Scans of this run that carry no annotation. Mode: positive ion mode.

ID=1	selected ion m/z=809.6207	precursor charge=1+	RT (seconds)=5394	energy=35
│ m/z │ I │
│ 313.3730 │ 921 │
│ 419.3911 │ 1680 │
│ 479.4243 │ 325 │
│ 497.4690 │ 9999 │
│ 791.6649 │ 319 │

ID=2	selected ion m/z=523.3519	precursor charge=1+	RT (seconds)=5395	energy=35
│ m/z │ I │
│ 184.9978 │ 9999 │
│ 505.4149 │ 7016 │

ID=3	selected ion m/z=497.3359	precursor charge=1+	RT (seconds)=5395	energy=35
│ m/z │ I │
│ 184.9839 │ 3286 │
│ 479.4363 │ 9999 │

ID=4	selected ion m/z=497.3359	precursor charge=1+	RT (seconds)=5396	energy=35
│ m/z │ I │
│ 185.0976 │ 4487 │
│ 186.0440 │ 370 │
│ 479.4627 │ 9999 │
│ 480.4715 │ 4877 │

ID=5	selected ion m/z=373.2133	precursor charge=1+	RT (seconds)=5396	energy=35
│ m/z │ I │
│ 115.0104 │ 316 │
│ 142.9483 │ 1308 │
│ 185.0179 │ 9999 │

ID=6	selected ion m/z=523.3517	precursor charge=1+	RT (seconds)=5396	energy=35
│ m/z │ I │
│ 185.0135 │ 9999 │
│ 504.5696 │ 562 │
│ 505.4666 │ 7099 │

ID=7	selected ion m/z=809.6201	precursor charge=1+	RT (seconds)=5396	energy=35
│ m/z │ I │
│ 313.3543 │ 1014 │
│ 419.4659 │ 1656 │
│ 496.5757 │ 494 │
│ 497.5146 │ 9999 │
│ 791.6235 │ 431 │

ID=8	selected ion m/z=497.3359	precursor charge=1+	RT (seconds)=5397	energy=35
│ m/z │ I │
│ 185.1022 │ 2961 │
│ 479.4135 │ 9999 │

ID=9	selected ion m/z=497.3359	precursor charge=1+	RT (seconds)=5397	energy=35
│ m/z │ I │
│ 185.0978 │ 4450 │
│ 186.1419 │ 393 │
│ 479.4822 │ 9999 │
│ 480.4499 │ 5107 │

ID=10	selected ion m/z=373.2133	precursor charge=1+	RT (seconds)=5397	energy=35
│ m/z │ I │
│ 143.0471 │ 1262 │
│ 185.0121 │ 9999 │

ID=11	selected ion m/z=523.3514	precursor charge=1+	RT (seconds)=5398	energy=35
│ m/z │ I │
│ 185.0209 │ 9999 │
│ 505.5015 │ 7050 │

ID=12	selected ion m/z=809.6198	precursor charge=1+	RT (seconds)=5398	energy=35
│ m/z │ I │
│ 313.3886 │ 4189 │
│ 375.3849 │ 429 │
│ 417.6805 │ 330 │
│ 419.3813 │ 8935 │
│ 436.4076 │ 349 │
│ 437.5002 │ 632 │
│ 463.4375 │ 611 │
│ 479.3959 │ 1586 │
│ 497.0181 │ 9999 │
│ 679.2568 │ 475 │
│ 687.5455 │ 333 │
│ 791.0583 │ 1034 │
│ 791.8530 │ 1965 │

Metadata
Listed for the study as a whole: Petroselinum crispum, blank sample
Acquired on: LTQ-FT (Thermo Fisher Scientific)
Sample: tissue: root; treatment: cultivation shelf grown, 15N labeled; organism: Petroselinum crispum; cultivar: Paramount
Project: LC-MS analysis of parsley
